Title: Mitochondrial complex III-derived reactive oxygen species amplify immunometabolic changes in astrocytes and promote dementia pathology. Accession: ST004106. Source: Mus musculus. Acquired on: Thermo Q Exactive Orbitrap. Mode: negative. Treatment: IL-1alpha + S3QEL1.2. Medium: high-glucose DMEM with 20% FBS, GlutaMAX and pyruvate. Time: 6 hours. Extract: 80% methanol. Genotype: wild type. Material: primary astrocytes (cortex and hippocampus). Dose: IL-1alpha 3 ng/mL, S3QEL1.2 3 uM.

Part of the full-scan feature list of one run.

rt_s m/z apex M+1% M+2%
112 114.002 3.9e4 - -
112 832.513 3.7e4 - -
112 70.565 3.4e4 - -
112 219.175 2.9e4 - -
113 239.060 3.4e5 - -
113 333.280 2.4e5 - -
113 272.119 2.3e5 31 -
113 433.217 1.3e5 - -
113 473.217 8.6e4 - -
113 250.145 7.3e4 - -
113 240.059 6.5e4 - -
113 808.513 5.2e4 67 -
113 286.135 5.0e4 - -
113 72.985 3.9e4 - -
113 70.818 3.4e4 - -
114 307.264 3.7e5 - -
114 309.280 3.5e5 23 -
114 886.553 2.5e5 37 15
114 274.124 2.3e5 31 -
114 788.546 1.7e5 58 -
114 837.548 1.1e5 - -
114 716.523 1.1e5 - -
114 287.644 8.0e4 - -
114 786.529 6.1e4 - -
114 388.253 6.0e4 - -
114 353.200 4.3e4 - -
114 295.093 3.8e4 - -
115 761.581 2.5e5 - -
115 156.912 2.0e5 - -
115 354.247 1.7e5 - -
115 793.582 1.6e5 33 -
115 266.119 1.2e5 - -
115 751.547 9.9e4 - -
115 311.295 9.7e4 - -
115 158.910 9.2e4 - -
115 341.269 8.3e4 - -
115 760.515 8.2e4 - -
115 445.199 7.6e4 - -
115 363.209 7.2e4 - -
115 778.564 6.9e4 - -
115 258.103 4.4e4 - -
115 813.547 4.2e4 - -
115 70.314 4.1e4 - -
115 282.246 3.9e4 - -
115 72.009 3.6e4 - -
115 319.241 3.4e4 - -
115 377.236 3.4e4 - -
117 431.220 4.0e5 24 -
117 211.134 1.7e5 - -
117 255.246 1.2e5 - -
117 319.264 8.7e4 - -
117 291.233 8.6e4 - -
117 293.249 7.1e4 - -
117 858.521 6.1e4 - -
117 743.542 4.9e4 - -
117 140.010 4.1e4 - -
117 763.559 4.0e4 - -
117 75.810 3.7e4 - -
117 341.206 3.6e4 - -
118 307.145 4.2e5 21 -
118 259.111 4.0e5 28 -
118 789.611 9.6e4 53 -
118 339.209 8.1e4 - -
118 317.225 6.2e4 - -
118 700.527 5.0e4 - -
118 356.263 4.3e4 - -
118 295.155 4.3e4 - -
118 158.127 3.0e4 - -
119 297.243 4.6e5 19 -
119 277.217 3.6e5 18 -
119 271.228 3.2e5 20 -
119 762.584 1.3e5 - -
119 544.168 8.4e4 - -
119 247.170 5.9e4 - -
119 239.067 4.9e4 - -
120 144.965 2.0e5 - -
120 295.069 1.1e5 - -
120 281.143 9.0e4 - -
120 293.212 7.7e4 - -
120 583.143 5.1e4 - -
120 225.133 4.7e4 - -
120 283.228 4.2e4 - -
120 150.056 4.1e4 - -
121 447.134 7.8e4 - -
121 294.065 6.8e4 - -
121 347.259 4.1e4 - -
121 257.212 3.9e4 - -
121 479.304 3.2e4 - -
123 122.025 4.0e5 - -
123 319.228 1.5e5 - -
123 195.139 1.3e5 - -
123 277.181 1.0e5 - -
123 243.196 7.7e4 - -
123 451.273 5.7e4 - -
123 399.220 5.6e4 - -
123 335.223 3.8e4 - -
123 136.991 3.5e4 - -
123 528.272 3.0e4 - -
124 269.212 3.3e5 17 -
124 255.227 2.4e5 - -
124 277.144 1.8e5 25 -
124 353.049 1.3e5 - -
124 295.227 1.1e5 - -
124 225.062 6.1e4 - -
124 235.170 5.0e4 - -
124 255.124 4.6e4 - -
124 626.346 3.3e4 - -
125 225.186 2.9e5 15 -
125 299.259 2.5e5 23 -
125 548.108 1.0e5 33 44
125 239.201 9.1e4 - -
125 223.170 6.7e4 - -
125 236.096 5.5e4 - -
125 584.383 3.7e4 - -
126 213.186 2.9e5 18 -
126 215.038 1.0e5 - -
126 311.223 8.5e4 - -
126 484.364 6.8e4 - -
126 351.127 6.5e4 - -
126 339.181 4.7e4 - -
126 141.056 4.2e4 - -
126 630.377 4.2e4 - -
126 99.028 3.2e4 - -
127 173.025 7.0e4 - -
127 229.054 6.9e4 - -
127 155.071 5.9e4 - -
127 127.003 5.7e4 - -
127 604.362 5.5e4 - -
127 243.160 4.6e4 - -
127 299.201 4.5e4 - -
127 583.344 4.0e4 - -
127 192.067 3.1e4 - -
127 141.067 2.9e4 - -
129 293.176 2.9e5 20 -
129 241.181 1.3e5 - -
129 492.346 7.8e4 39 -
129 283.191 6.1e4 - -
129 584.356 6.1e4 - -
129 458.349 5.6e4 - -
129 296.044 4.9e4 - -
129 255.197 4.8e4 - -
129 371.015 4.8e4 - -
129 231.033 4.5e4 - -
129 121.041 4.3e4 - -
129 217.181 3.2e4 - -
130 582.378 4.5e5 30 -
130 602.346 2.0e5 37 -
130 155.027 1.3e5 - -
130 197.155 8.9e4 - -
130 279.196 8.8e4 - -
130 239.165 7.0e4 - -
130 568.362 5.1e4 - -
130 140.072 4.8e4 - -
130 112.922 3.6e4 - -
131 582.343 8.3e4 - -
131 528.309 5.4e4 - -
131 241.108 4.9e4 - -
131 628.361 4.6e4 - -
131 566.346 4.5e4 - -
131 157.025 3.6e4 - -
132 482.294 1.5e5 31 -
132 556.324 1.5e5 35 25
132 538.351 6.9e4 - -
132 181.054 6.7e4 - -
132 249.149 4.0e4 - -
132 259.137 3.0e4 - -
132 168.066 2.8e4 - -
133 185.154 2.4e5 14 -
133 441.104 1.8e5 24 34
133 215.165 9.4e4 - -
133 269.139 8.0e4 - -
133 313.238 8.0e4 - -
133 556.352 6.9e4 - -
133 244.137 5.1e4 - -
133 526.293 5.1e4 - -
133 341.160 3.6e4 - -
133 413.200 3.5e4 - -
135 183.139 3.5e4 - -
135 566.382 3.4e4 - -
135 456.333 3.2e4 - -
135 116.934 2.9e4 - -
136 524.278 1.0e5 - -
136 315.254 8.8e4 - -
136 578.346 8.7e4 - -
136 227.165 4.0e4 - -
136 179.046 3.2e4 - -
137 367.064 3.7e5 24 -
137 464.314 7.7e4 26 -
137 540.331 6.6e4 - -
137 201.022 6.1e4 - -
137 401.087 5.3e4 - -
137 604.328 2.8e4 - -
138 500.278 2.1e5 31 -
138 552.330 2.0e5 29 -
138 480.310 7.4e4 - -
138 239.092 3.3e4 - -
138 744.553 3.0e4 - -
138 170.021 3.0e4 - -
140 213.149 1.9e5 - -
140 436.283 1.2e5 - -
